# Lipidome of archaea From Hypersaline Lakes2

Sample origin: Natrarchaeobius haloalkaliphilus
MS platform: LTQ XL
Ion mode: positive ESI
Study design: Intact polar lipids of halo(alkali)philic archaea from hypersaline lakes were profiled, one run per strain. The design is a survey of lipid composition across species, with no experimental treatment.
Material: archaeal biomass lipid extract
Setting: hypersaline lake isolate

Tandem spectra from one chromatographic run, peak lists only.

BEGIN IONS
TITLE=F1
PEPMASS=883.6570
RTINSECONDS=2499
193.225 30
216.977 81
231.144 104
249.070 999
250.076 56
435.312 31
449.375 82
529.344 670
530.473 112
571.589 36
585.473 525
586.423 115
603.451 211
604.369 36
653.624 40
END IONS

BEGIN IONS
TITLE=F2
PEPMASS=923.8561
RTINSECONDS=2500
271.031 999
289.074 127
457.461 197
625.440 65
643.533 365
644.569 94
675.777 504
676.719 230
755.777 753
756.798 341
811.809 342
812.826 209
891.761 840
892.649 396
893.835 82
905.696 451
906.705 225
921.764 178
END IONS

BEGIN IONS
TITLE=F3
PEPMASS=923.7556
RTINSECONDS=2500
271.018 847
289.089 142
457.394 216
625.447 131
643.395 961
644.352 156
675.802 580
753.842 64
755.712 842
811.823 454
830.000 47
889.575 55
891.072 91
891.830 999
892.796 64
903.941 56
905.887 617
921.740 625
END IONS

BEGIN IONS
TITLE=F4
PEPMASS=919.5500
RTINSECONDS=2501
271.120 452
289.071 121
363.081 313
457.449 175
641.346 809
642.441 190
643.448 999
644.540 125
673.822 410
753.727 540
809.724 391
883.737 170
887.854 165
889.726 586
898.792 162
901.703 585
903.280 168
903.920 332
END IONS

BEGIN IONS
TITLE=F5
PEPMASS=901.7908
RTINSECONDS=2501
249.067 219
733.681 32
869.731 432
870.707 192
883.664 999
884.675 477
END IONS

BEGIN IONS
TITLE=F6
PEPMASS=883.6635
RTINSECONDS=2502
217.014 37
231.116 228
249.080 999
435.324 50
449.433 129
529.343 819
530.404 134
585.420 645
586.495 170
603.410 229
604.475 60
653.521 53
END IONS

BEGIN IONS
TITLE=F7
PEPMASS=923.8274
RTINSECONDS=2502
271.084 999
289.055 133
457.553 231
643.501 452
644.611 109
675.874 488
676.818 189
755.727 750
756.832 356
757.833 73
811.786 409
812.819 210
891.685 702
892.691 377
893.805 108
905.689 425
906.701 258
921.706 207
END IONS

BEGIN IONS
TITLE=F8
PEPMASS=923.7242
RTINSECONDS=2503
270.963 879
289.058 117
457.560 160
643.446 521
644.558 186
675.826 501
676.813 74
755.831 801
756.870 143
811.830 509
812.860 62
829.794 79
889.538 58
891.738 999
892.761 197
905.748 467
906.738 113
921.779 332
END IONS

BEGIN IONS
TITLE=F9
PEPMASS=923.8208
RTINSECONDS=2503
271.045 704
289.071 83
457.521 164
625.509 47
643.493 999
644.462 209
675.700 404
737.721 39
753.694 49
755.756 800
811.820 358
829.879 55
889.767 82
891.104 77
891.789 649
903.780 43
905.839 366
921.796 749
END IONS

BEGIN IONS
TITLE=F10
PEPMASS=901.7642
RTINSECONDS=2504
249.076 227
869.680 415
870.674 160
881.685 38
883.641 999
884.699 378
END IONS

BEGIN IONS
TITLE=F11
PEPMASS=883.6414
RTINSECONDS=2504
217.052 76
231.023 141
249.081 999
250.203 36
435.504 66
529.421 778
530.516 92
571.402 32
585.488 511
586.482 107
603.368 197
604.553 69
635.656 32
END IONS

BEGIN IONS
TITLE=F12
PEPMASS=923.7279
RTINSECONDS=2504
271.040 999
289.119 136
457.453 200
643.457 565
644.503 187
675.842 501
676.767 225
755.781 816
756.838 305
757.829 81
811.815 374
812.802 213
891.690 897
892.688 453
893.765 98
905.742 497
906.766 246
921.809 240
END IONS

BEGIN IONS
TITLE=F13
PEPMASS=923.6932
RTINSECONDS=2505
271.043 670
289.108 111
457.403 158
625.453 51
643.447 999
644.505 234
675.886 474
753.818 62
755.654 850
756.811 48
811.738 506
829.712 46
889.817 54
891.759 758
903.814 43
905.010 39
905.789 471
921.681 615
END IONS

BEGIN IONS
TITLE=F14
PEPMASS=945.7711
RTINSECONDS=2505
199.072 52
260.964 79
293.064 999
294.062 38
479.474 44
665.449 65
777.717 258
778.792 120
811.847 45
913.580 87
914.751 48
927.716 264
928.724 141
929.851 36
943.806 41
END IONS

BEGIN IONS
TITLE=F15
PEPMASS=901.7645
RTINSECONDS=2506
249.054 236
869.694 437
870.772 169
881.687 32
883.659 999
884.641 428
END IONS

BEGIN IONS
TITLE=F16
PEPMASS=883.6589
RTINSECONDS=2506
217.037 47
231.093 167
249.121 999
250.024 36
449.454 53
529.243 679
530.383 115
585.429 596
586.587 87
603.326 242
653.741 32
END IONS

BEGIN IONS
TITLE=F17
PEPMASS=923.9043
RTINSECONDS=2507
271.093 999
289.011 165
457.407 201
458.514 76
643.505 631
644.606 199
675.817 455
676.870 229
755.751 723
756.768 314
811.850 377
812.881 219
891.691 796
892.739 334
893.860 102
905.734 416
906.803 179
921.780 320
END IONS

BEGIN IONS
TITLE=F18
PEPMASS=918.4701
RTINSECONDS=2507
271.121 124
363.063 446
641.483 999
643.534 783
649.768 175
650.670 153
651.765 46
671.758 97
751.862 112
779.639 68
807.843 83
843.230 42
887.835 132
897.550 77
898.622 56
899.737 114
901.649 141
915.639 54
END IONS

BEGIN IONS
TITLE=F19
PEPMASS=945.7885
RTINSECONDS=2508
199.078 47
260.967 87
292.938 999
294.002 44
665.391 82
777.795 260
778.777 114
811.860 44
913.634 79
914.776 44
927.688 273
928.744 135
929.919 33
943.814 49
END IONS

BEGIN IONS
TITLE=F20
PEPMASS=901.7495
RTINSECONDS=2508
249.162 220
869.668 427
870.725 177
881.618 42
883.677 999
884.642 363
END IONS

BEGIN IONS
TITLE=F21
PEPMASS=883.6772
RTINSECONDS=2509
217.084 69
231.037 206
249.085 999
337.397 299
357.235 77
435.286 36
449.449 70
529.344 685
530.407 104
571.548 38
585.478 593
586.446 99
603.406 270
604.387 46
653.791 48
END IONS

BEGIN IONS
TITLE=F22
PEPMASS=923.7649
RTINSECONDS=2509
271.032 999
289.155 175
457.487 182
643.500 822
644.579 201
675.760 413
676.759 205
755.726 694
756.805 302
811.872 389
812.818 168
891.026 63
891.705 734
892.696 326
893.756 56
905.654 431
906.688 227
921.815 313
END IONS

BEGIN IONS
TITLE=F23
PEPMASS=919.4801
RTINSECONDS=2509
271.096 289
289.052 59
363.145 441
641.373 999
642.359 182
643.467 704
644.460 127
650.748 78
671.507 75
673.696 125
751.853 106
753.774 193
809.884 107
887.759 135
889.871 184
900.191 73
901.733 336
903.865 149
END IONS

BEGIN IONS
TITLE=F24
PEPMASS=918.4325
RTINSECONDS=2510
270.986 95
363.092 462
639.386 43
641.391 999
643.509 746
649.787 223
650.859 156
671.755 100
751.734 49
752.759 43
807.599 62
883.595 61
884.995 38
887.732 78
897.470 58
899.716 117
901.685 77
915.773 42
END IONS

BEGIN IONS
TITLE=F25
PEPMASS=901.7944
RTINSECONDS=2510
249.033 209
733.767 37
869.657 427
870.665 186
881.696 41
883.551 999
884.684 420
END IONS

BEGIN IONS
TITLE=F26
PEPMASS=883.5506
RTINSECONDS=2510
217.034 69
231.112 152
249.019 999
357.396 71
435.452 73
449.509 44
450.347 32
529.343 739
530.367 84
571.286 40
585.459 611
586.569 117
603.381 288
604.294 33
END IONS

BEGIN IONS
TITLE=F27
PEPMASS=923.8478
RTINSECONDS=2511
271.050 999
289.069 145
457.415 199
625.545 75
643.418 805
644.349 295
675.757 490
676.822 254
755.719 744
756.763 392
811.723 384
812.769 225
891.807 809
892.762 381
893.849 95
905.744 386
906.843 159
921.755 360
END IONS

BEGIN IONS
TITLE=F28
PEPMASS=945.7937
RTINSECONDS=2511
199.133 47
261.016 72
293.043 999
293.997 36
479.512 44
665.475 124
666.513 37
777.719 278
778.782 109
811.774 42
913.671 80
914.803 34
927.651 246
928.746 156
929.783 35
943.767 52
945.791 114
END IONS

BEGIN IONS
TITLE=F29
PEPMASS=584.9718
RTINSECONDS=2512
177.168 127
221.279 181
243.153 95
251.733 215
273.944 172
295.844 114
309.239 52
333.726 87
341.412 118
355.952 367
377.957 124
385.256 162
399.769 90
450.527 340
459.049 999
541.117 166
562.963 151
563.684 52
END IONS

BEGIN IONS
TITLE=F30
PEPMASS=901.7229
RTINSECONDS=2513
249.026 210
869.591 443
870.669 162
881.655 33
883.585 999
884.701 393
END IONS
